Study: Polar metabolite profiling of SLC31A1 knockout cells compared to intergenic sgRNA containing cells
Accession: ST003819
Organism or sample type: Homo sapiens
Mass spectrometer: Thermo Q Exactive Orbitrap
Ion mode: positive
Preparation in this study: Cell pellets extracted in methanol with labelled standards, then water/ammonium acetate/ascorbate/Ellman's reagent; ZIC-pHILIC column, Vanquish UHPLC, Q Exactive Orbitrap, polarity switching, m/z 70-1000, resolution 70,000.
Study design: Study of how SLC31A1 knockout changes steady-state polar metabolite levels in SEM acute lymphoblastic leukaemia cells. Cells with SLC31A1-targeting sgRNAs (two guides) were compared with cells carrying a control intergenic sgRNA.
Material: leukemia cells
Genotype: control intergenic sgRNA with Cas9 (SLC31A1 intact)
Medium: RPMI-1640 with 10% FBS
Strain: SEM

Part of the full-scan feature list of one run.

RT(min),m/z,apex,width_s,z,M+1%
9.14,170.058,2.1e7,6,1,4
9.14,248.035,2.7e6,8,-,-
9.14,323.094,1.3e6,10,1,9
9.18,101.071,1.4e6,5,-,-
9.20,348.070,2.0e6,12,1,13
9.22,146.092,5.7e6,10,1,7
9.24,173.056,1.2e6,14,-,-
9.26,84.044,2.1e7,6,-,-
9.28,664.115,6.6e6,13,1,27
9.28,88.076,1.5e6,57,-,-
9.28,131.047,1.2e6,14,-,-
9.30,171.076,1.7e7,13,1,9
9.30,169.058,4.7e6,10,1,6
9.30,332.561,2.1e6,13,2,31
9.32,130.050,3.6e8,14,1,6
9.32,147.076,3.2e8,13,1,5
9.32,101.071,7.5e6,9,1,4
9.32,148.073,2.1e6,13,-,-
9.32,123.055,1.9e6,14,1,9
9.36,84.044,2.1e7,7,1,5
9.38,104.107,2.4e6,5,-,-
9.41,126.022,1.1e7,12,1,3
9.41,87.055,1.4e6,5,-,-
9.43,101.071,3.7e6,6,-,-
9.45,168.029,1.6e6,12,1,8
9.47,133.061,1.7e7,10,1,4
9.47,131.053,4.8e6,7,-,-
9.47,361.182,1.7e6,13,1,13
9.49,249.108,3.3e6,12,1,10
9.49,155.043,3.0e6,9,1,5
9.49,146.165,1.9e6,52,1,9
9.51,90.055,6.4e6,8,1,4
9.55,104.107,1.7e7,15,1,6
9.55,263.087,3.4e6,10,1,10
9.57,190.071,2.9e6,10,1,7
9.59,104.071,1.2e7,13,1,4
9.59,86.060,2.6e6,12,1,5
9.59,87.044,2.2e6,10,1,4
9.59,212.053,2.1e6,9,1,10
9.61,118.086,7.8e6,55,-,-
